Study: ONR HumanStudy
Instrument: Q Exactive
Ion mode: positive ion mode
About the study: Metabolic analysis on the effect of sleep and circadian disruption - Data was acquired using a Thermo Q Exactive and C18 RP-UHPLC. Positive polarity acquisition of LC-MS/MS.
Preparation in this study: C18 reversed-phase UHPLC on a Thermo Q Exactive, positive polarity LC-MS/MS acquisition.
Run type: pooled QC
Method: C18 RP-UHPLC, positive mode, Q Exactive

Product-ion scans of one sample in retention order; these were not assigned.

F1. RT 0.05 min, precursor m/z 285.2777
major, above 20% of base peak: 263.9042. minor, below 20%: 57.0705, 69.0704, 83.0860, 89.0603, 111.1173, 244.9353, 261.9144, 262.9306, 280.9412, 281.9178.

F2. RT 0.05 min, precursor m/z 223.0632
major, above 20% of base peak: 155.9747, 176.9805, 177.9564, 178.9736, 199.9967, 200.9760. minor, below 20%: 113.9636, 132.9604, 137.9645, 141.9603, 153.0675, 156.9832, 159.9713, 174.9946, 181.9887, 194.9909, 201.9768, 223.0632.

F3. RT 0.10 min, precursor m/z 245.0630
major, above 20% of base peak: 204.9280, 245.0627. minor, below 20%: 57.0707, 58.8922, 79.0242, 84.9606, 124.0885, 132.8454, 194.9457, 205.9306, 215.0546, 221.9094, 222.9400, 228.9177.

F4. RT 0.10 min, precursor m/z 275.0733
major, above 20% of base peak: 211.9304, 234.9513, 253.8838, 275.0728. minor, below 20%: 84.9601, 197.8931, 210.9531, 215.0548, 215.9037, 229.9318, 230.9346, 232.9307, 235.1723, 235.9532, 245.0655, 252.8799, 253.9166, 257.9704.

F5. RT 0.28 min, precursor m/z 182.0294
major, above 20% of base peak: 113.9637, 131.9743, 159.0130, 159.9690. minor, below 20%: 72.9373, 80.9450, 90.9476, 105.9629, 107.9598, 116.9661, 130.9820, 136.0758, 141.9586, 144.9975, 156.9974, 158.0166, 160.0135, 161.0092.

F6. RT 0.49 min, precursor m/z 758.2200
major, above 20% of base peak: 73.0476, 91.0574, 167.0552, 225.0459, 239.0987, 299.0609, 300.0657, 359.0330. minor, below 20%: 59.9416, 91.9246, 149.0462, 281.0527, 304.7540, 344.9820, 534.3078, 549.1904.

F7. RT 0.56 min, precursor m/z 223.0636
major, above 20% of base peak: 113.9638, 131.9744, 141.9588, 155.9746, 159.9690, 176.9807, 177.9564, 199.9975, 200.9757, 223.0636. minor, below 20%: 57.0705, 72.9379, 119.0503, 137.9658, 156.9844, 174.9955, 178.9591, 194.9943.

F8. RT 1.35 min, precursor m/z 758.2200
major, above 20% of base peak: 91.0573, 167.0555, 299.0607, 359.0355. minor, below 20%: 53.9456, 73.0474, 76.8934, 206.8780, 225.0449, 239.0968, 270.8480, 278.0490, 300.0644, 360.0376, 415.0463, 621.2816.

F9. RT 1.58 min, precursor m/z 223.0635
major, above 20% of base peak: 113.9636, 131.9743, 141.9584, 155.9744, 159.9688, 176.9805, 177.9562, 199.9969, 200.9757, 223.0666. minor, below 20%: 58.0658, 72.9378, 119.0501, 149.0253, 153.9601, 156.9837, 194.9942, 200.9987.

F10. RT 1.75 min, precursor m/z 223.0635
major, above 20% of base peak: 113.9636, 131.9744, 141.9586, 155.9743, 159.9689, 176.9805, 177.9564, 199.9964, 200.9757, 223.0670. minor, below 20%: 58.0659, 72.9379, 90.9481, 149.0246, 156.9841, 160.9723, 194.9939, 200.9992.

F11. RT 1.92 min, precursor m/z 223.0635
major, above 20% of base peak: 113.9636, 131.9740, 141.9587, 155.9746, 159.9690, 176.9804, 177.9569, 199.9966, 200.9755, 223.0668. minor, below 20%: 72.9377, 73.0291, 119.0499, 149.0240, 156.9838, 177.9807, 194.9942, 200.9985.

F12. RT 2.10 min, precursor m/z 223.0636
major, above 20% of base peak: 113.9636, 131.9742, 141.9586, 155.9746, 159.9689, 176.9805, 177.9565, 199.9969, 200.9758, 223.0634. minor, below 20%: 58.0657, 72.9379, 119.0498, 137.9651, 149.0246, 156.9842, 174.9950, 194.9943.

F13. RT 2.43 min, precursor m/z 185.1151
major, above 20% of base peak: 84.9597, 185.1148. minor, below 20%: 55.9348, 88.0215, 102.9701, 105.9346, 114.9564, 115.9652, 116.9719, 117.9798, 120.9809, 123.9454, 128.9508, 143.9967, 162.0072, 163.9401, 164.0318, 181.9507.

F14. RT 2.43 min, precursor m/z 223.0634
major, above 20% of base peak: 113.9636, 131.9744, 141.9586, 155.9746, 159.9691, 176.9804, 177.9565, 199.9967, 200.9753, 223.0635. minor, below 20%: 72.9378, 73.0289, 153.9606, 156.9843, 159.9902, 181.9880, 194.9940, 200.9992.

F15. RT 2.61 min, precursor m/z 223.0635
major, above 20% of base peak: 113.9637, 131.9742, 141.9587, 155.9744, 159.9689, 176.9805, 177.9563, 199.9967, 200.9721, 223.0669. minor, below 20%: 72.9379, 119.0506, 140.9627, 149.0245, 153.9602, 156.9843, 194.9912, 200.9996.

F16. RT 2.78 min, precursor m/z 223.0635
major, above 20% of base peak: 113.9637, 131.9741, 141.9586, 155.9744, 159.9690, 176.9805, 177.9566, 199.9967, 200.9754. minor, below 20%: 72.9379, 73.0291, 90.9482, 119.0502, 156.9843, 174.9945, 177.9821, 194.9931, 223.0671.

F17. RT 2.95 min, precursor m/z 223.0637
major, above 20% of base peak: 113.9636, 131.9742, 141.9586, 155.9747, 159.9690, 176.9808, 199.9966, 200.9756. minor, below 20%: 72.9378, 90.9482, 119.0501, 137.9655, 156.9844, 158.9728, 177.9567, 177.9815, 194.9917, 223.0670.

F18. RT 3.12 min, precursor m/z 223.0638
major, above 20% of base peak: 113.9637, 131.9743, 141.9586, 155.9745, 159.9691, 176.9806, 177.9565, 199.9967, 200.9755. minor, below 20%: 72.9379, 140.9636, 153.9603, 156.9843, 177.9814, 181.9879, 194.9932, 200.9980, 223.0628.

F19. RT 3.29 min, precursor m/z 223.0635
major, above 20% of base peak: 113.9636, 131.9742, 141.9586, 155.9745, 159.9690, 176.9804, 177.9569, 199.9966, 200.9753. minor, below 20%: 72.9377, 73.0290, 112.9675, 140.9627, 156.9846, 158.9738, 194.9937, 200.9993, 223.0671.

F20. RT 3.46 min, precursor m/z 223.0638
major, above 20% of base peak: 113.9637, 131.9743, 141.9585, 155.9746, 159.9712, 176.9831, 177.9565, 199.9967, 200.9755. minor, below 20%: 72.9379, 156.9843, 158.9731, 160.9889, 174.9958, 177.9814, 194.9942, 200.9989, 223.0633.

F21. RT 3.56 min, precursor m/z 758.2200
major, above 20% of base peak: 91.0573, 167.0576, 225.0461, 239.0984, 299.0601, 359.0332. minor, below 20%: 73.0476, 149.0458, 184.0748, 198.0639, 246.1788, 281.0524, 300.0635, 319.1011, 344.9788, 355.0746, 415.0426, 423.6602.

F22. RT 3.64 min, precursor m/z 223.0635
major, above 20% of base peak: 113.9636, 131.9760, 141.9586, 155.9743, 159.9689, 176.9806, 177.9564, 199.9966, 200.9753. minor, below 20%: 73.0291, 137.9653, 149.0243, 153.0666, 153.9603, 156.9843, 158.9732, 177.9819, 194.9934.

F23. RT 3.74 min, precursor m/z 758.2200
major, above 20% of base peak: 73.0477, 91.0572, 167.0553, 239.0982, 299.0611, 300.0657, 359.0348. minor, below 20%: 149.0457, 184.0754, 225.0455, 281.0541, 285.0116, 344.9804, 355.0751, 429.0948, 463.3950, 513.6049, 747.4090.

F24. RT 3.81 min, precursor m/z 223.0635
major, above 20% of base peak: 113.9636, 131.9743, 141.9585, 149.0233, 155.9743, 159.9689, 176.9805, 177.9567, 199.9965, 200.9757. minor, below 20%: 73.0291, 140.9635, 153.0673, 156.9842, 158.9739, 177.9824, 194.9939, 223.0670.

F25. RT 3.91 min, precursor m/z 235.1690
major, above 20% of base peak: 55.9351, 172.9778, 183.9145, 201.9225, 213.9229, 235.1685. minor, below 20%: 57.0706, 99.9873, 109.9596, 117.9983, 153.9493, 170.9604, 179.1090, 185.9297, 190.9892, 203.9402, 212.9656, 231.9359.

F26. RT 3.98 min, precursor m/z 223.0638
major, above 20% of base peak: 113.9638, 131.9745, 141.9587, 155.9747, 159.9691, 176.9807, 177.9568, 199.9966, 200.9758, 223.0631. minor, below 20%: 73.0291, 119.0497, 137.9651, 140.9631, 156.9846, 158.9737, 194.9935, 200.9991.

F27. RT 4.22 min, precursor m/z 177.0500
major, above 20% of base peak: 135.0805, 149.0233. minor, below 20%: 55.9349, 88.0215, 88.9692, 107.0491, 119.0494, 121.0298, 125.0038, 128.9507, 135.9469, 136.0840, 146.9613, 150.0267.

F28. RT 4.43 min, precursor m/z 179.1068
major, above 20% of base peak: 56.9652, 57.0339, 97.9913, 116.0020, 116.9721, 139.9883, 179.1066. minor, below 20%: 88.9689, 111.9695, 128.9511, 134.0127, 146.9616, 151.0759, 155.9768, 157.9943.

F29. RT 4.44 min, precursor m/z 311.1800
major, above 20% of base peak: 209.1172, 237.1121. minor, below 20%: 57.0707, 73.0292, 84.9606, 89.0604, 148.0886, 153.0559, 181.1252, 191.1085, 210.1238, 238.1150, 239.1516, 248.9031, 255.1228, 266.9136, 288.9299, 293.1780.

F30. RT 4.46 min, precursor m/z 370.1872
major, above 20% of base peak: 177.0548, 233.1171. minor, below 20%: 91.0573, 124.0874, 178.0620, 191.0731, 191.1091, 205.1245, 215.1101, 233.0953, 234.1208, 285.0131, 355.0722.

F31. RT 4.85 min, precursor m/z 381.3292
major, above 20% of base peak: 145.0432, 381.3294. minor, below 20%: 59.0498, 114.9538, 121.0631, 129.0492, 135.0795, 137.0586, 185.1557, 242.9154, 335.8679.

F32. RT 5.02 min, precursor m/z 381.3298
major, above 20% of base peak: 145.0427, 381.3292. minor, below 20%: 55.0825, 89.0601, 129.0478, 131.0284, 155.1439, 173.0241, 184.8904, 185.1552, 363.3241, 365.3009.

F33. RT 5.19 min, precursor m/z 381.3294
major, above 20% of base peak: 145.0428, 381.3292. minor, below 20%: 69.0704, 81.0703, 103.0398, 123.1177, 129.0478, 131.0285, 147.0244, 155.1430, 173.1548, 184.0754, 185.1538, 345.2772, 347.2928, 363.3189, 364.3267, 365.3041.

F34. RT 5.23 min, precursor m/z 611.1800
major, above 20% of base peak: 73.0470, 91.0573, 167.0555, 239.0946, 285.0134, 299.0605, 355.0692, 356.0709, 357.0741. minor, below 20%: 89.0601, 149.0463, 184.0747, 221.0862, 240.0975, 286.0138, 300.0641, 418.9999, 447.3512.

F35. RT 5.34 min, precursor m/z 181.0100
major, above 20% of base peak: 116.9719, 118.9674, 139.9880. minor, below 20%: 57.9351, 98.9612, 105.0345, 112.9668, 113.9637, 117.9767, 125.9741, 130.9790, 131.9743, 140.9963, 141.9603, 141.9833, 148.9618, 158.9743, 171.9779.

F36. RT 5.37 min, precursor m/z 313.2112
major, above 20% of base peak: 91.0541, 149.0232, 268.0960, 286.1066. minor, below 20%: 57.0705, 73.0292, 83.0860, 89.0602, 92.0575, 95.0490, 95.0863, 150.0281, 221.1922, 239.1522, 269.1043, 279.2357, 287.1132.

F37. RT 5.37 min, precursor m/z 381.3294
major, above 20% of base peak: 145.0428, 381.3293. minor, below 20%: 69.0455, 113.0175, 129.0479, 130.0495, 131.0272, 146.0459, 147.0222, 155.1439, 184.0758, 185.1560, 347.2869, 348.2947, 363.3185, 364.3223, 365.3047, 366.3002.

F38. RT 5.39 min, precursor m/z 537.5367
major, above 20% of base peak: 281.2941, 282.2829, 283.2813, 299.3042. minor, below 20%: 89.0598, 91.0578, 167.0573, 223.0634, 225.0466, 282.2485, 299.0606, 300.0669, 300.3136, 537.5355.

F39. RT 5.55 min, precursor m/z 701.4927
major, above 20% of base peak: 90.9765, 184.0733, 327.2261, 373.2321, 374.2357. minor, below 20%: 86.0964, 328.2293, 375.2390.

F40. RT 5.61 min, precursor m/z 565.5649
major, above 20% of base peak: 281.2938, 282.2828, 283.2822, 299.3044, 309.3249, 310.3144, 311.3121. minor, below 20%: 89.0603, 90.9772, 300.3119, 327.3368, 328.3447.

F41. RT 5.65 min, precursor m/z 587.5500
major, above 20% of base peak: 587.5475. minor, below 20%: 71.0864, 73.0290, 87.0447, 89.0608, 121.0656, 177.1297, 186.1266, 316.0149, 380.6968, 382.1523.

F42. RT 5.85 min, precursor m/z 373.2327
major, above 20% of base peak: 90.9765, 327.2263, 373.2375. minor, below 20%: 51.9562, 73.0478, 89.0601, 91.0581, 95.0859, 104.1437, 107.0859, 109.1021, 190.9281, 222.8173, 287.0090, 287.0657, 318.0396, 328.2290, 329.2433.

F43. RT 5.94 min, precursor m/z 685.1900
major, above 20% of base peak: 73.0470, 91.0573, 167.0554, 223.0636, 225.0425, 285.0081, 355.0688, 359.0279. minor, below 20%: 149.0468, 239.0949, 286.0150, 299.0602, 356.0710, 357.0732, 360.0280, 361.0250, 429.0884, 430.0957.

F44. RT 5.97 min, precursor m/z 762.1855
major, above 20% of base peak: 73.0470, 91.0573, 167.0573, 184.0733, 223.0663, 299.0659, 355.0686, 419.0024. minor, below 20%: 149.0458, 185.0786, 225.0452, 285.0135, 300.0655, 344.9839, 356.0755, 359.0316, 371.1072, 373.0825.

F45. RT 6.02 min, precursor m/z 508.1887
major, above 20% of base peak: 237.0789, 238.0794. minor, below 20%: 90.9766, 237.0458, 237.0570, 239.0805, 327.2253, 373.2321.

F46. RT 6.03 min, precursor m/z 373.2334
major, above 20% of base peak: 90.9766, 327.2265, 328.2289, 373.2387. minor, below 20%: 55.0659, 57.0705, 69.9064, 80.9488, 83.0865, 89.0603, 89.9505, 95.0864, 96.0360, 133.0870, 138.0294, 140.0667.

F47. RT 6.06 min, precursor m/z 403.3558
major, above 20% of base peak: 90.9766, 129.0197, 158.9641, 403.3545. minor, below 20%: 64.9750, 64.9781, 83.0850, 107.9675, 127.1129, 157.0148, 174.8163, 185.0825, 226.9535, 283.2685.

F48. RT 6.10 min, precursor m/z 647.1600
major, above 20% of base peak: 73.0476, 91.0573, 93.0542, 237.0831, 238.0836, 239.0802, 287.0115, 301.0629, 357.0682, 358.0689, 359.0726, 647.1649. minor, below 20%: 240.0808, 288.0098, 302.0634, 356.0748, 360.0707, 373.1034.

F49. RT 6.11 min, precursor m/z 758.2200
major, above 20% of base peak: 184.0733, 299.0611. minor, below 20%: 59.0498, 73.0476, 86.0970, 90.9776, 91.0573, 149.0460, 167.0578, 185.0784, 225.0451, 239.0980, 256.0179, 286.9765, 300.0651, 344.9820, 359.0340, 446.4874.

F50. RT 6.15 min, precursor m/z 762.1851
major, above 20% of base peak: 73.0479, 91.0584, 167.0581, 184.0766, 223.0678, 225.0468, 299.0607, 355.0773, 418.9958. minor, below 20%: 73.0436, 149.0473, 239.0995, 285.0139, 300.0667, 359.0338, 415.0406, 420.0014, 490.0633.

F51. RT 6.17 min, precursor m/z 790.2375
major, above 20% of base peak: 73.0471, 91.0573, 167.0575, 184.0736, 285.0136, 299.0600, 300.0660, 301.0631, 355.0699, 356.0753, 357.0687, 359.0337. minor, below 20%: 223.0659, 225.0464, 286.0124, 360.0323, 361.0325, 429.0944.

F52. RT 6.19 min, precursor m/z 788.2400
major, above 20% of base peak: 184.0733. minor, below 20%: 73.0476, 86.0972, 90.9769, 91.0575, 93.0720, 167.0568, 185.0784, 223.0645, 285.0121, 299.0649, 355.0687, 356.0762, 358.4274, 359.0331, 429.0914, 612.7069, 698.8218.

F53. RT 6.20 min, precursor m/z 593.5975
major, above 20% of base peak: 309.3246, 310.3148, 311.3117, 327.3371. minor, below 20%: 59.0611, 90.9771, 255.0631, 328.3436, 593.6050.

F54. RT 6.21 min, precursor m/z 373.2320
major, above 20% of base peak: 90.9765, 327.2262, 328.2313. minor, below 20%: 60.9848, 64.0355, 73.0290, 80.9484, 89.0603, 91.0580, 261.2968.

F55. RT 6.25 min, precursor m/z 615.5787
major, above 20% of base peak: 615.5784. minor, below 20%: 81.9445, 89.0602, 90.9775, 91.9238, 107.9676, 109.9553, 133.0868, 158.9655, 300.3380, 343.2274, 344.2292, 451.3161, 455.5289, 458.0646, 549.9109.

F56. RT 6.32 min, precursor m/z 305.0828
major, above 20% of base peak: 127.0404, 245.0665, 275.0768, 305.0832. minor, below 20%: 62.9822, 69.0707, 90.9769, 102.9219, 103.0398, 113.0604, 215.0544, 219.1774, 226.1332.

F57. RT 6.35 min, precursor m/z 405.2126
major, above 20% of base peak: 360.3232, 405.2097. minor, below 20%: 57.0706, 69.0704, 71.0864, 73.0287, 90.9774, 111.1178, 133.9836, 135.0036, 158.9647, 203.0684, 213.9704, 225.1482, 345.1917, 351.1480, 375.2046, 394.2592.

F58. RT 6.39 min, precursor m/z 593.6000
major, above 20% of base peak: 309.3251, 310.3144, 311.3123, 327.3372. minor, below 20%: 57.0705, 59.0611, 90.9771, 192.2188, 255.0601, 310.2761, 328.3455, 354.2780, 373.2379, 476.4286.

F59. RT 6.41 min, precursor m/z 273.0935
major, above 20% of base peak: 273.0937. minor, below 20%: 88.0762, 90.9769, 92.9095, 115.9576, 150.1028, 185.0425, 188.9003, 215.0549, 233.0794, 245.0667, 255.1376.

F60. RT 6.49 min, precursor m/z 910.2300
major, above 20% of base peak: 73.0470, 91.0573, 167.0576, 299.0654, 355.0762, 359.0343. minor, below 20%: 149.0470, 223.0658, 239.0982, 285.0125, 300.0655, 356.0778, 418.9997, 429.0920, 505.4769, 595.4172, 710.1579, 857.7416.

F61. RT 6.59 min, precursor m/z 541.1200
major, above 20% of base peak: 91.0581, 167.0552, 169.0546, 299.0604, 300.0611, 301.0585, 302.0585, 303.0562, 541.1212. minor, below 20%: 73.0475, 93.0548, 149.0464, 151.0436, 168.0580, 241.0954, 304.0632, 348.9772, 419.0408.

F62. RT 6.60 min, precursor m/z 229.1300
major, above 20% of base peak: 187.0978, 188.1059. minor, below 20%: 65.0263, 86.0601, 93.0450, 106.0400, 106.0535, 139.0520, 147.0681, 147.0808, 148.0881, 149.0824, 161.0821, 165.0918, 188.0804, 189.1102.
